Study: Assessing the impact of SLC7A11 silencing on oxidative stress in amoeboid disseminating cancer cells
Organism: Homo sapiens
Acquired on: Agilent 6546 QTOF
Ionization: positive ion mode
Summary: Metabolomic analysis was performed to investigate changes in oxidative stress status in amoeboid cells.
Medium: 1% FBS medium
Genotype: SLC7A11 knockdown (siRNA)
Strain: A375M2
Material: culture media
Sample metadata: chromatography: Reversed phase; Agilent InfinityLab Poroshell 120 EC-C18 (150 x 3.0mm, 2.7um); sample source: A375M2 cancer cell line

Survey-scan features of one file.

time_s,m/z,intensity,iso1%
554,341.996,1.2e4,27
554,490.094,1.2e4,30
554,512.089,1.2e4,-
554,468.124,1.1e4,-
554,120.988,1.1e4,-
554,100.027,1.0e4,-
554,358.076,1.0e4,-
554,339.083,9.9e3,-
554,253.061,9.7e3,-
554,143.995,9.6e3,-
554,440.110,8.6e3,-
554,329.060,8.6e3,-
554,617.142,8.5e3,41
554,265.101,8.4e3,-
554,523.002,8.2e3,-
554,385.970,8.0e3,-
554,287.083,7.5e3,-
554,343.985,7.0e3,-
554,204.001,5.9e3,-
555,281.078,2.9e4,13
555,112.977,9.4e3,-
555,501.030,6.5e3,-
555,845.096,6.1e3,-
556,472.153,3.8e4,33
556,279.131,1.7e4,30
556,631.185,1.5e4,28
556,686.069,9.8e3,-
556,174.021,9.1e3,-
556,653.161,7.6e3,44
556,102.090,6.5e3,-
556,702.039,6.2e3,-
557,120.043,3.8e4,11
557,351.089,3.5e4,22
557,105.044,2.0e4,-
557,108.055,1.9e4,-
557,121.064,1.9e4,-
557,794.249,1.6e4,43
557,100.010,1.6e4,-
557,106.064,1.6e4,-
557,118.064,1.6e4,-
557,664.092,1.6e4,30
557,827.155,1.4e4,42
557,635.222,1.3e4,-
557,162.090,1.2e4,-
557,615.193,1.2e4,37
557,120.051,1.2e4,-
557,505.058,1.2e4,-
557,543.015,1.1e4,-
557,651.191,9.6e3,-
557,127.065,9.6e3,-
557,849.131,9.1e3,43
557,118.040,8.3e3,-
557,510.111,7.3e3,-
557,133.051,6.7e3,-
557,669.133,6.7e3,-
557,137.058,6.6e3,-
557,208.095,6.5e3,-
557,718.977,6.4e3,63
557,428.162,6.1e3,-
557,117.056,6.1e3,-
557,957.312,6.0e3,-
557,233.126,5.9e3,-
558,345.074,1.2e4,31
558,696.997,1.0e4,-
558,471.350,8.6e3,-
558,422.138,7.3e3,-
558,338.077,7.3e3,-
558,380.085,6.5e3,-
558,181.060,6.2e3,-
559,408.166,3.2e4,38
559,243.168,1.4e4,-
559,289.173,1.2e4,-
559,330.063,1.1e4,-
559,891.447,7.3e3,79
559,396.895,7.1e3,-
559,891.700,6.4e3,-
559,234.077,6.0e3,-
560,348.052,6.1e3,-
561,379.954,4.5e4,-
561,779.939,2.1e4,77
561,128.001,1.8e4,-
561,390.129,1.3e4,23
561,409.179,1.2e4,-
561,112.006,1.1e4,-
561,438.094,1.0e4,27
561,457.262,9.6e3,-
561,544.992,8.5e3,-
561,261.067,6.3e3,-
562,168.049,1.1e4,-
562,144.038,1.0e4,-
562,124.059,9.4e3,-
562,518.105,8.9e3,-
562,363.978,8.5e3,-
562,520.296,8.4e3,-
562,331.083,6.6e3,-
562,677.126,6.2e3,-
562,566.974,6.1e3,-
562,365.966,5.9e3,-
563,659.158,1.2e4,38
564,665.173,8.8e3,28
564,835.119,8.7e3,38
564,740.389,7.5e3,-
564,740.191,6.1e3,-
565,316.209,3.0e4,24
565,114.090,2.6e4,-
565,434.124,9.6e3,-
565,501.312,9.5e3,54
565,497.188,8.3e3,-
565,438.146,7.0e3,-
565,367.122,6.2e3,-
566,330.082,1.6e4,28
566,406.168,1.4e4,-
566,620.207,1.3e4,-
566,109.942,8.0e3,-
567,690.227,2.7e4,31
567,243.085,2.4e4,-
567,236.898,2.3e4,-
567,176.969,2.2e4,-
567,102.924,1.6e4,-
567,428.826,1.1e4,-
567,214.926,1.0e4,-
567,298.868,9.5e3,-
567,712.209,6.9e3,-
567,117.930,6.8e3,-
567,181.064,6.6e3,-
568,187.095,3.6e4,11
568,249.155,1.2e4,-
568,256.113,6.7e3,-
568,686.755,6.4e3,-
569,311.155,4.4e4,-
569,523.154,3.4e4,23
569,501.174,3.3e4,30
569,506.290,3.0e4,-
569,605.148,1.9e4,28
569,369.110,1.4e4,-
569,345.078,1.4e4,-
569,351.090,1.3e4,-
569,341.111,1.3e4,-
569,454.126,1.3e4,-
569,407.185,1.3e4,-
569,521.034,1.1e4,-
569,857.942,1.1e4,-
569,797.074,1.0e4,-
569,951.057,1.0e4,-
569,686.555,8.3e3,-
569,813.041,8.0e3,-
569,355.169,7.8e3,-
569,863.184,7.5e3,-
569,863.434,6.8e3,-
569,1025.274,6.0e3,100
570,251.100,4.5e4,13
570,635.226,3.6e4,38
570,289.173,2.7e4,-
570,322.134,2.1e4,-
570,905.250,1.7e4,48
570,615.192,1.5e4,-
570,857.935,1.4e4,-
570,118.064,1.3e4,-
570,759.121,1.2e4,-
570,326.114,1.0e4,-
570,484.308,9.2e3,-
570,857.687,9.2e3,103
570,732.903,8.5e3,-
570,842.756,8.2e3,-
570,1025.790,8.0e3,-
570,233.126,7.0e3,-
570,300.153,7.0e3,-
570,292.078,6.9e3,-
570,229.153,6.7e3,-
570,1143.915,6.4e3,-
570,1181.383,6.4e3,-
570,684.194,6.1e3,-
570,1025.534,6.0e3,-
570,857.437,5.9e3,-
571,119.048,4.6e4,15
571,120.043,3.7e4,-
571,147.043,2.6e4,-
571,243.168,2.4e4,-
571,593.211,2.2e4,-
571,105.043,1.8e4,-
571,106.064,1.7e4,-
571,108.055,1.7e4,-
571,279.131,1.6e4,-
571,165.061,1.6e4,-
571,996.316,1.4e4,44
571,162.090,1.2e4,-
571,146.059,1.2e4,-
571,121.064,1.1e4,-
571,130.158,8.5e3,-
571,117.056,7.4e3,-
571,118.040,7.2e3,-
571,133.051,6.1e3,-
571,1143.240,6.0e3,-
572,144.064,1.6e4,-
572,957.473,1.2e4,-
572,797.894,1.0e4,-
572,696.532,9.8e3,-
572,419.129,9.2e3,-
572,561.557,8.3e3,-
572,957.065,7.8e3,-
